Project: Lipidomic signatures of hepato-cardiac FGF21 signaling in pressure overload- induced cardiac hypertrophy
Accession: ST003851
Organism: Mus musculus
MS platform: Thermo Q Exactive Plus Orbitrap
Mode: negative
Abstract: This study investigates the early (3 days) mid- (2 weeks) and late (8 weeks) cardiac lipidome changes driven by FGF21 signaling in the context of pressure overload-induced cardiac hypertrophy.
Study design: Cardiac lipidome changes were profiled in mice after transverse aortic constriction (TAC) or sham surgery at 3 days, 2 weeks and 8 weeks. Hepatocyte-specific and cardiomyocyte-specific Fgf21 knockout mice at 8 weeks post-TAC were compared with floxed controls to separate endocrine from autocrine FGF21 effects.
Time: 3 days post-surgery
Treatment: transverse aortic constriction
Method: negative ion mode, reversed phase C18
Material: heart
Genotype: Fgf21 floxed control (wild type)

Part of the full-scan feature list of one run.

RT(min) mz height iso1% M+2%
10.67 917.436 1.1e5 - -
10.67 577.032 9.8e4 - -
10.67 567.028 7.3e4 - -
10.67 615.029 7.1e4 - -
10.68 900.487 2.8e5 53 24
10.68 267.010 7.7e4 - -
10.69 842.533 2.4e5 59 -
10.69 523.023 7.8e4 - -
10.69 637.033 7.0e4 - -
10.69 589.032 6.5e4 - -
10.70 584.527 1.8e5 - -
10.70 157.900 9.6e4 - -
10.70 605.027 6.4e4 - -
10.71 633.558 7.3e4 - -
10.71 219.005 6.9e4 - -
10.71 555.029 6.4e4 - -
10.72 475.022 7.2e4 - -
10.72 381.020 7.1e4 - -
10.72 707.054 6.6e4 - -
10.73 628.553 1.3e5 49 -
10.73 585.530 8.0e4 - -
10.73 591.048 6.7e4 - -
10.74 222.884 1.1e5 - -
10.74 1132.734 1.0e5 - -
10.75 913.446 1.2e5 45 -
10.75 397.011 7.4e4 - -
10.76 1245.707 1.5e5 103 45
10.76 473.283 1.3e5 - -
10.78 1131.731 1.1e5 - -
10.78 949.491 7.0e4 58 -
10.78 348.994 6.6e4 - -
10.80 230.988 7.0e4 - -
10.82 954.488 1.8e5 37 -
10.82 952.487 1.1e5 - -
10.82 872.544 6.4e4 67 -
10.83 297.163 7.9e4 - -
10.83 298.996 7.1e4 - -
10.84 212.997 8.9e4 - -
10.86 547.022 8.7e4 - -
10.86 230.988 7.8e4 - -
10.88 283.001 1.2e5 - -
10.88 557.026 6.8e4 - -
10.89 792.605 2.1e5 - -
10.89 170.986 1.5e5 - -
10.92 1235.802 1.1e5 74 -
10.93 180.972 7.6e4 - -
10.95 343.854 9.3e4 - -
10.95 210.916 6.8e4 - -
10.96 245.004 8.1e4 - -
10.98 289.012 7.1e4 - -
10.99 287.904 2.2e5 - -
10.99 341.858 2.1e5 - -
10.99 229.861 1.2e5 - -
10.99 216.846 1.1e5 - -
10.99 704.525 7.6e4 - -
10.99 230.988 7.5e4 - -
10.99 358.849 6.5e4 - -
11.00 894.625 2.9e5 57 22
11.00 256.907 1.2e5 - -
11.00 402.882 7.3e4 - -
11.03 200.851 9.4e4 - -
11.03 283.782 7.0e4 - -
11.04 332.828 1.8e5 - -
11.04 219.832 1.3e5 - -
11.04 277.875 8.6e4 - -
11.04 243.914 7.6e4 - -
11.05 401.882 2.0e5 - -
11.05 359.846 1.4e5 - -
11.06 259.901 2.7e5 - -
11.06 349.817 9.7e4 - -
11.06 322.798 7.8e4 - -
11.07 245.004 7.4e4 - -
11.08 805.581 8.3e4 - -
11.09 762.547 8.1e4 51 -
11.10 906.625 3.0e5 - -
11.11 260.899 7.6e4 - -
11.12 876.487 7.7e4 65 -
11.14 622.543 2.2e5 42 -
11.14 736.521 1.1e5 46 -
11.14 212.997 1.0e5 - -
11.14 161.912 8.3e4 - -
11.15 152.996 1.1e5 - -
11.15 815.602 9.3e4 - -
11.15 230.988 8.7e4 - -
11.16 840.614 2.5e5 - -
11.16 202.856 2.1e5 - -
11.16 907.629 1.7e5 36 -
11.16 340.941 6.9e4 - -
11.17 925.492 1.5e5 74 -
11.17 401.006 8.9e4 - -
11.17 245.004 8.7e4 - -
11.19 814.599 2.1e5 - -
11.19 230.988 7.7e4 - -
11.20 841.617 1.5e5 - -
11.20 379.021 7.6e4 - -
11.20 183.855 7.2e4 - -
11.24 802.579 7.6e4 66 -
11.27 940.487 1.8e5 - -
11.27 332.999 7.3e4 - -
11.27 665.044 6.6e4 - -
